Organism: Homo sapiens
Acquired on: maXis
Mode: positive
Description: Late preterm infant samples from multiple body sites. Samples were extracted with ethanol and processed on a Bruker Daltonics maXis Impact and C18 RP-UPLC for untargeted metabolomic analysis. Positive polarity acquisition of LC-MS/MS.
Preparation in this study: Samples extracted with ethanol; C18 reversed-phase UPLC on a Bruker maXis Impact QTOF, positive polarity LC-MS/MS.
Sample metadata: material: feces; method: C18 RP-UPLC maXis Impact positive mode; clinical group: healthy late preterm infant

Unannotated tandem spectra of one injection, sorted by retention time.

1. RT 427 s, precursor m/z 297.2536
strong (>30%): 81.073 93.074 95.089 107.090 109.106 135.123 153.133 183.145
medium (5-30%): 67.058 69.073 79.058 83.053 83.090 97.068 121.105 131.090 133.105 149.137 169.165 184.149 251.246 261.232

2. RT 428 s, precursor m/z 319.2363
strong (>30%): 112.033 131.006 149.017 167.030 303.195 319.237
medium (5-30%): 84.018 93.023 105.037 106.037 121.038 149.065 150.067 165.074 174.081 223.057 255.102 267.175 273.111 285.181 303.151 304.201

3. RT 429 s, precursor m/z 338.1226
strong (>30%): 95.089 105.037 251.094 303.203 338.120
medium (5-30%): 109.104 149.022 249.128 321.139

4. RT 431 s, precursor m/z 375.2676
strong (>30%): 375.269
medium (5-30%): 149.067
weak (<5%): 105.039 131.010 163.082 335.204 341.214 353.214 371.228

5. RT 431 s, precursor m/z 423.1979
strong (>30%): 301.154 423.198
medium (5-30%): 302.158 339.235 357.245 371.229 420.301 421.300
weak (<5%): 89.066 105.040 133.093 153.001 161.138 163.056 163.083 180.997 277.112 324.341 335.203 353.217 372.234 375.216

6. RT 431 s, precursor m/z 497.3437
strong (>30%): 497.344
medium (5-30%): 89.065 133.091 494.336 494.837 495.334
weak (<5%): 71.092 87.050 102.073 105.040 144.084 149.066 177.121 241.229 251.093 277.105 333.209 335.204 353.215 357.251 371.224 472.325

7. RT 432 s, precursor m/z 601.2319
strong (>30%): 601.231
medium (5-30%): 233.088 381.111 479.189
weak (<5%): 89.064 133.092 144.086 163.082 177.119 234.092 247.254 261.120 265.265 283.276 284.276 365.150 382.114 383.115 409.146 421.145 480.192 599.387

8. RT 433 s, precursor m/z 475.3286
strong (>30%): 473.367 475.329
medium (5-30%): 89.065 112.033 133.092 149.018 217.137 223.060 303.199 322.240 322.743 359.226 377.238 472.321 472.820
weak (<5%): 71.090 85.106 105.038 131.006 167.033 177.121 285.188

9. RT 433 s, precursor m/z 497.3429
strong (>30%): 497.343
medium (5-30%): 89.063 133.091 494.333 494.835 495.322
weak (<5%): 85.104 102.071 149.018 167.031 177.119 196.119 217.137 223.059 241.228 251.090 277.104 303.197 333.205 347.249 359.228 377.234

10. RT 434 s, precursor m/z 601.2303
strong (>30%): 601.231
medium (5-30%): 233.088 381.112 479.189
weak (<5%): 89.063 121.069 133.092 163.083 177.120 234.091 247.255 261.119 265.264 283.276 285.257 365.151 382.116 409.145 421.142 480.193 481.193 599.381

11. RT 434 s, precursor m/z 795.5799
strong (>30%): 795.580
weak (<5%): 133.092 347.250 792.630 793.560

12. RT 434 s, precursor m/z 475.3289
strong (>30%): 473.366 475.328
medium (5-30%): 89.063 133.092 217.136 223.059 303.197 322.241 359.225 377.236 472.319 472.821
weak (<5%): 85.104 112.033 131.008 149.018 167.027 177.121 251.093 285.183 322.740 473.825

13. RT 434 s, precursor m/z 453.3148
strong (>30%): 450.305 450.807 453.313
medium (5-30%): 89.064 133.093 177.121 451.311
weak (<5%): 71.090 73.033 85.106 87.047 102.072 107.077 109.107 207.061 233.084 235.178 251.064 251.091 277.104 321.137 428.293

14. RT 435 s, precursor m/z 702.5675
strong (>30%): 89.064 133.091 177.120 372.259 702.567
medium (5-30%): 85.105 113.138 134.096 183.218 196.120 221.147 315.300 335.200 347.249 347.751 353.186 365.153 372.760 373.262 503.330 685.539 686.543

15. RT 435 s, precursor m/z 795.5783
strong (>30%): 795.578
weak (<5%): 89.063 133.092 793.562

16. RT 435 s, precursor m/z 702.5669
strong (>30%): 89.064 133.091 177.119 685.539 702.566
medium (5-30%): 85.105 99.121 113.136 117.095 127.154 131.075 134.095 196.119 221.148 271.274 315.302 347.249 365.149 372.257 372.760 503.328 686.540

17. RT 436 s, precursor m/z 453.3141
strong (>30%): 450.304 450.807 453.314
medium (5-30%): 89.064 133.092 177.119 251.090 277.107 428.292 451.303
weak (<5%): 71.091 102.074 163.034 171.057 178.122 207.063 218.108 241.226 274.191 296.203 321.138 451.807

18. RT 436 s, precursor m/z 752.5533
strong (>30%): 752.553
weak (<5%): 749.537

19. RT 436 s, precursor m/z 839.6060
strong (>30%): 839.607
weak (<5%): 133.091 836.654 837.594

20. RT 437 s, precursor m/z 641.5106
strong (>30%): 89.063 133.092 177.119
medium (5-30%): 71.088 85.105 99.121 117.095 127.154 134.095 221.148 337.118 639.431
weak (<5%): 87.046 90.068 113.137 144.081 178.124 227.246 261.228 459.296 639.911 641.509

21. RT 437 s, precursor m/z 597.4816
strong (>30%): 89.064 133.091 177.119
medium (5-30%): 71.090 85.105 87.046 127.153 134.095 149.064 221.145 233.086 381.110 415.270 479.189 595.405
weak (<5%): 113.137 117.096 131.077 163.082 315.310 371.241 597.480

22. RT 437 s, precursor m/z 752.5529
strong (>30%): 751.549 752.553

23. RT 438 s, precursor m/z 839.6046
strong (>30%): 839.605
weak (<5%): 133.091 837.587

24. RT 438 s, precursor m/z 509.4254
strong (>30%): 89.064 133.091 177.119 507.350
medium (5-30%): 69.074 71.092 85.106 87.050 90.068 105.038 111.120 113.136 117.096 134.096 149.066 274.187 283.182 289.173 327.215 333.200 334.107 340.234

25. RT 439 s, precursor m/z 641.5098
strong (>30%): 89.064 133.091 177.119
medium (5-30%): 71.089 85.104 90.069 113.138 134.095 221.148 315.301 639.435
weak (<5%): 99.120 117.096 127.152 131.073 183.219 227.249 271.277 340.230 406.277 459.301 575.435

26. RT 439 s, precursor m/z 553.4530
strong (>30%): 89.064 133.091 177.119
medium (5-30%): 71.088 85.105 113.138 117.096 127.153 221.149 251.091 289.174 318.219 327.215 340.232 371.246 551.372
weak (<5%): 134.094 144.082 239.157 333.200 377.231 509.427

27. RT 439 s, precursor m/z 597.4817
strong (>30%): 89.063 133.091 177.119
medium (5-30%): 71.089 85.105 99.121 131.075 134.094 221.146 271.274 371.240 415.270 595.402
weak (<5%): 111.122 117.096 127.154 178.121 183.220 227.245 315.301 362.245 384.256

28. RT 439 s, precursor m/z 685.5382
strong (>30%): 89.064 133.091 177.119
medium (5-30%): 71.089 85.104 87.048 107.075 111.122 117.095 131.075 134.095 183.218 221.148 271.272 315.302 355.295 362.249 384.260 682.460 683.447 685.535
weak (<5%): 636.427

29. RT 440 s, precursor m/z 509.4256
strong (>30%): 89.064 133.091 177.119
medium (5-30%): 71.089 85.106 90.068 97.106 107.077 113.137 131.075 134.094 221.145 283.188 289.168 327.213 333.201 377.230 483.307 507.350
weak (<5%): 296.201 465.400 507.298

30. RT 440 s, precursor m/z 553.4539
strong (>30%): 89.064 133.091 177.119
medium (5-30%): 71.090 85.105 87.048 113.139 117.096 134.095 327.216 371.244 551.370
weak (<5%): 83.089 99.121 111.120 127.153 183.217 195.130 221.145 289.170 296.205 318.218

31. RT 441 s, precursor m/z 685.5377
strong (>30%): 89.064 133.091 177.119
medium (5-30%): 71.090 85.104 87.049 99.122 113.136 117.096 127.155 134.095 141.170 175.103 183.218 221.144 315.303 341.282 355.295 503.330 682.463 683.434 685.540

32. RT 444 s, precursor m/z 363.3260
strong (>30%): 89.064 133.091
medium (5-30%): 71.089 85.106 107.075 151.103 161.072 163.034 177.118 181.046 195.130 207.063 233.078 251.091 277.110 340.236
weak (<5%): 90.067 113.137 183.084 189.050 271.141 321.134

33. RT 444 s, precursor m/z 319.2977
strong (>30%): 89.064 151.103
medium (5-30%): 71.089 85.105 133.092 150.068 161.073 163.036 181.047 183.088 189.054 207.061 225.076 227.116 233.080 251.091 277.109 296.199 296.706
weak (<5%): 90.068 107.073 274.191

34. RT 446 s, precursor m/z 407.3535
strong (>30%): 89.064 133.091 251.089
medium (5-30%): 71.089 73.032 85.105 161.073 163.032 177.120 181.048 189.051 207.064 233.079 239.158 252.178 274.188 277.105 321.136 345.248 362.248 365.166 384.261

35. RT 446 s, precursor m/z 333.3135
strong (>30%): 91.058 240.278
medium (5-30%): 85.104 89.064 92.061 149.066 241.281
weak (<5%): 58.067 71.089 105.038 133.089 150.070 151.100 197.018 311.202 333.316

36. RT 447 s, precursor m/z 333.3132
strong (>30%): 91.058 240.279
medium (5-30%): 89.064 92.063 105.037 149.066 151.103 241.280 311.199
weak (<5%): 71.089 85.105 133.097 150.070 197.022 215.031 329.210

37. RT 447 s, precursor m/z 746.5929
strong (>30%): 89.063 133.091 177.119 445.250 746.594
medium (5-30%): 85.105 87.049 99.121 117.096 127.153 131.075 178.122 183.218 221.146 227.245 265.172 271.274 315.303 446.252 547.352 729.563 730.570

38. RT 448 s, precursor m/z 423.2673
strong (>30%): 153.001 162.985 180.997
medium (5-30%): 134.989 199.008 237.062
weak (<5%): 182.000

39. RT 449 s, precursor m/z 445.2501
strong (>30%): 443.352
medium (5-30%): 179.075 315.109 389.185 445.250
weak (<5%): 259.044 333.120

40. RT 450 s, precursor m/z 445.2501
strong (>30%): 443.352
medium (5-30%): 389.186 445.250
weak (<5%): 179.075 259.044 315.109 333.121

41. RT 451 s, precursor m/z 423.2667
strong (>30%): 153.001 162.985 180.996
medium (5-30%): 134.989 199.008
weak (<5%): 89.064 182.000 237.062

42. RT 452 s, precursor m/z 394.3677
strong (>30%): 89.063 133.091 151.102 195.130
medium (5-30%): 71.087 85.104 91.057 107.092 131.092 139.055 145.109 157.108 159.121 161.137 177.120 221.126 230.161

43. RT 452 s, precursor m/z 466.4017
strong (>30%): 89.064 133.091 177.118 180.996
medium (5-30%): 71.091 85.104 97.105 134.094 152.998 162.982 183.218 195.131 199.008 221.154 252.177 274.188 283.189 463.328
weak (<5%): 99.120 107.073 145.108 239.163

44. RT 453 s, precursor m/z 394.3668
strong (>30%): 89.063 133.091 151.101 195.131
medium (5-30%): 71.090 81.074 85.105 95.088 107.075 121.103 145.107 147.117 149.020 157.107 173.102 177.118 183.216 196.134 367.210 379.310

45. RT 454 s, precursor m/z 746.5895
strong (>30%): 89.063 133.090 177.118 746.593
medium (5-30%): 85.105 113.136 117.095 131.074 183.217 221.144 227.244 265.172 271.273 315.300 355.297 374.273 398.273 415.273 445.248 547.356 729.562 730.562

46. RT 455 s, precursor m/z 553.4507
strong (>30%): 89.063 133.090 177.119 337.217 374.272
medium (5-30%): 85.105 112.033 113.136 131.006 149.017 167.029 183.217 197.127 206.131 223.058 243.152 263.244 319.208 338.222 371.239 374.774 551.374

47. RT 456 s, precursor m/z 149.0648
strong (>30%): 105.039
medium (5-30%): 77.042 95.053 106.046 149.066

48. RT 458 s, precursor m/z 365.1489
strong (>30%): 365.149
medium (5-30%): 165.079 181.047 207.058 243.111 271.143 339.249

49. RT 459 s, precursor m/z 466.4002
strong (>30%): 89.063 133.090
medium (5-30%): 85.104 90.067 107.072 134.095 177.118 178.123 183.216 195.128 239.156 283.182 463.225 463.320 464.224 464.332
weak (<5%): 97.105 111.122 199.008

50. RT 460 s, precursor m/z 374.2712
strong (>30%): 149.017 337.216
medium (5-30%): 81.073 89.063 95.089 131.006 133.092 149.063 167.028 197.126 206.130 263.244 319.206 338.218 355.229
weak (<5%): 93.072 109.106 112.995 119.090 123.122 195.130 223.051

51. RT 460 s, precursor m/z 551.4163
strong (>30%): 206.131 337.217 374.270 374.772
medium (5-30%): 89.063 109.104 131.005 133.091 149.017 167.027 197.126 243.151 263.246 319.206 337.285 338.219 355.224 375.273 393.245 548.378 548.872 549.381

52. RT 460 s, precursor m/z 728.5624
strong (>30%): 374.271 374.773 377.279
medium (5-30%): 197.126 206.132 243.151 337.217 375.274 378.281
weak (<5%): 263.244 337.284 375.775 376.269 393.245 394.784

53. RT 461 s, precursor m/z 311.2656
strong (>30%): 105.037 149.065
medium (5-30%): 311.267

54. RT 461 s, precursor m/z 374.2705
strong (>30%): 149.017 337.215
medium (5-30%): 81.072 89.064 93.075 95.089 107.090 109.106 121.106 123.120 131.005 135.119 149.065 167.027 195.127 197.127 206.134 223.055 319.206 338.219 355.226
weak (<5%): 149.101

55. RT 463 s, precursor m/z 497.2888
strong (>30%): 497.288
medium (5-30%): 441.223
weak (<5%): 89.062 133.090 283.185 285.072 295.162 319.209 337.212 355.224 367.146 367.221 385.161 395.217 423.207 442.222 459.317 495.363

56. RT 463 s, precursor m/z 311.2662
strong (>30%): 105.038 149.065
medium (5-30%): 311.265
weak (<5%): 303.199

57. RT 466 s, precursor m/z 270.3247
strong (>30%): 270.324
medium (5-30%): 71.089 85.105 135.123
weak (<5%): 95.087 107.052 107.090

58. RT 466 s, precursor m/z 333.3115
strong (>30%): 89.063 105.036 149.065 151.103
medium (5-30%): 71.089 85.105 107.076 133.091 150.068 159.002
weak (<5%): 113.135 197.017

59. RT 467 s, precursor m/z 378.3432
strong (>30%): 89.063 133.090
medium (5-30%): 71.090 85.104 90.067 107.074 151.101 195.129
weak (<5%): 134.093 149.063 177.117 335.206

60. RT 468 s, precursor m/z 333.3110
strong (>30%): 89.063 105.037 149.065 151.102
medium (5-30%): 71.090 85.105 98.976 107.074 133.090 150.067 159.002 177.010
weak (<5%): 90.066 116.990 159.123 173.136

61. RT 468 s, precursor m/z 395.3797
strong (>30%): 105.073 131.090 133.105 145.106 147.122 159.122 395.380
medium (5-30%): 89.063 95.090 107.089 109.105 117.073 119.090 121.105 123.120 135.121 157.106 161.137 173.137 185.138 199.154 213.171

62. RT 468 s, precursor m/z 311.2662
strong (>30%): 105.037 149.065 311.265

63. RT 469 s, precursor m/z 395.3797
strong (>30%): 89.063 95.088 105.073 133.104 145.105 147.121 157.106 159.122 395.382
medium (5-30%): 81.073 107.089 109.106 117.073 119.090 123.121 131.090 149.137 161.137 171.123 173.139 187.154 199.154
